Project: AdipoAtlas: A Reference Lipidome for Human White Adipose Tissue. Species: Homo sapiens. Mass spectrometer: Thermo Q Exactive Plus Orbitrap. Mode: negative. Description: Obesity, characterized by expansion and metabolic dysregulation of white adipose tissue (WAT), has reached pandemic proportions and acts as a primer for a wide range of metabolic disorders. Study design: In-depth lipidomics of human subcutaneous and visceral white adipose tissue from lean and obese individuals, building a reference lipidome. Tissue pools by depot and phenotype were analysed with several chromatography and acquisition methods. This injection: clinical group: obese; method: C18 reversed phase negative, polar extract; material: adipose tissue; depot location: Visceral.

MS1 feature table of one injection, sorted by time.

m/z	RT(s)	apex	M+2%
771.518	944	4.2e4	-
762.528	946	9.8e4	12
763.560	946	8.0e4	-
895.551	946	4.6e4	-
826.560	947	5.0e5	-
1175.775	947	1.8e5	37
263.877	947	6.8e4	-
868.531	950	1.2e5	-
894.548	950	9.3e4	-
206.972	951	3.9e5	-
256.955	951	9.0e4	-
936.519	951	7.2e4	-
812.544	951	5.2e4	-
316.948	951	1.2e6	-
158.978	951	8.0e5	-
736.492	951	5.1e4	-
104.021	951	4.1e4	-
519.386	953	1.2e5	-
221.024	953	7.2e4	-
205.014	953	6.2e4	-
871.533	953	5.9e4	-
136.863	953	7.7e5	-
801.548	953	3.0e5	-
105.017	953	7.8e4	-
625.448	953	7.0e4	-
204.017	953	6.1e4	-
115.021	953	4.8e4	-
586.505	955	9.3e4	-
1069.671	956	4.6e4	-
1068.667	958	8.2e4	-
808.533	961	4.9e5	-
876.520	961	2.2e5	-
944.508	961	1.1e5	24
1012.495	961	5.3e4	-
938.491	961	5.2e4	-
798.504	961	4.5e4	-
622.466	961	8.4e4	-
204.124	962	5.8e4	-
668.456	962	4.2e4	-
158.975	963	9.0e5	-
809.537	963	2.1e5	-
165.979	963	1.3e5	-
508.472	963	4.1e4	-
544.450	963	9.1e5	31
310.931	963	6.5e5	-
115.920	963	6.5e5	-
571.469	963	5.1e5	5
136.872	963	8.1e4	-
134.875	963	7.5e4	-
402.884	963	6.8e4	-
333.898	963	6.5e4	-
296.951	963	5.6e4	-
856.531	963	5.3e4	-
159.975	964	1.2e5	-
265.148	964	6.6e4	-
226.966	964	8.9e5	16
227.967	964	1.3e5	-
144.904	964	7.1e4	-
146.901	964	7.1e4	-
198.922	964	6.2e4	-
188.894	964	5.3e4	-
159.979	965	2.2e5	-
157.012	965	1.6e5	-
309.174	965	4.2e4	-
788.544	965	3.0e5	10
108.935	965	2.3e5	-
130.983	965	1.2e5	-
110.934	965	1.2e5	-
190.928	965	7.6e4	-
814.560	965	4.8e4	-
124.991	965	4.8e4	-
663.535	965	4.7e4	-
575.356	965	4.4e4	-
311.168	965	4.3e4	-
853.579	965	4.3e4	-
387.114	965	4.1e4	-
100.933	966	4.7e5	-
739.539	966	2.7e5	-
547.322	966	1.5e5	-
249.978	966	1.3e5	-
101.934	966	6.5e4	-
528.463	966	4.9e4	-
147.066	966	4.1e4	-
570.465	966	9.2e5	-
134.866	966	7.8e5	-
721.502	966	4.1e5	-
597.484	966	3.5e5	9
572.462	966	3.0e5	8
531.349	966	2.8e5	-
776.523	966	1.4e5	-
810.527	966	1.3e5	-
788.523	966	1.2e5	-
896.586	966	1.1e5	25
841.520	966	8.3e4	-
836.544	966	7.7e4	-
802.537	966	7.6e4	-
146.938	966	6.7e4	-
749.525	966	6.3e4	-
784.549	966	6.0e4	-
597.304	966	5.3e4	-
712.492	966	5.2e4	-
738.508	966	4.6e4	-
154.923	966	4.1e4	-
139.007	967	3.9e5	-
108.935	967	2.4e5	-
974.602	967	2.2e5	-
117.000	967	1.2e5	-
128.035	967	9.8e4	-
110.943	967	6.5e4	-
156.981	967	5.7e4	-
756.518	967	4.8e4	-
154.933	967	8.4e4	-
152.925	967	7.9e4	-
814.539	967	5.6e4	-
548.325	967	5.0e4	-
707.486	968	5.1e4	-
842.524	968	4.2e4	-
747.519	968	5.2e5	-
761.561	968	2.9e5	-
722.505	968	1.6e5	-
876.575	968	8.8e4	-
156.929	968	5.2e4	-
737.537	969	4.0e5	-
108.935	969	2.4e5	-
514.275	969	1.0e5	-
649.485	969	5.2e4	-
918.547	969	4.7e4	-
209.095	969	4.3e4	-
976.609	969	4.2e4	-
760.557	970	7.3e5	-
100.738	970	1.1e5	-
861.611	970	8.8e4	-
530.353	970	8.8e4	-
714.551	970	7.6e4	-
606.490	970	6.6e4	-
877.579	970	5.6e4	-
747.600	970	5.4e4	-
226.966	971	3.4e5	-
851.563	971	2.8e5	-
100.849	971	5.3e4	-
694.472	971	4.5e4	-
139.007	972	2.9e5	-
688.545	972	1.3e5	-
648.482	972	1.1e5	-
534.487	973	1.4e5	-
108.935	973	2.4e5	-
799.527	973	8.1e4	-
762.564	973	8.1e4	-
580.470	973	6.4e4	-
584.489	973	6.2e4	-
850.560	974	5.3e5	-
687.541	974	2.9e5	-
786.528	974	1.6e5	-
1450.131	974	1.5e5	-
750.507	974	1.4e5	-
451.291	974	1.2e5	-
752.523	974	9.4e4	16
812.544	974	8.9e4	-
720.497	974	8.0e4	-
782.534	974	6.2e4	-
788.553	974	2.1e5	-
860.608	974	2.0e5	-
764.555	974	6.0e4	-
806.532	974	6.0e4	-
142.896	974	5.9e4	-
778.539	974	4.8e4	-
751.562	974	4.2e4	-
115.920	976	4.5e5	-
818.534	976	1.2e5	18
139.007	976	2.1e5	-
1452.138	976	6.4e4	-
808.549	977	1.5e5	-
747.530	977	4.7e4	-
834.565	977	4.4e4	-
714.508	978	4.6e4	-
519.366	978	4.2e4	-
764.523	978	9.2e5	11
790.539	978	3.3e5	15
100.905	978	2.1e5	-
877.523	978	1.2e5	14
659.513	978	1.2e5	11
102.902	978	9.8e4	-
606.510	978	9.1e4	-
805.524	978	7.1e4	-
206.972	979	3.0e5	-
945.510	979	4.7e4	-
883.540	979	2.9e5	-
850.625	979	1.4e5	-
138.860	979	9.2e4	-
951.527	979	8.0e4	-
851.628	981	7.8e4	-
781.631	981	5.9e4	-
861.549	984	2.1e5	16
762.507	984	1.7e5	-
818.516	984	1.4e5	10
835.534	984	8.7e4	-
788.523	984	7.8e4	-
204.124	984	6.4e4	-
841.568	984	5.4e4	-
846.537	985	6.4e4	-
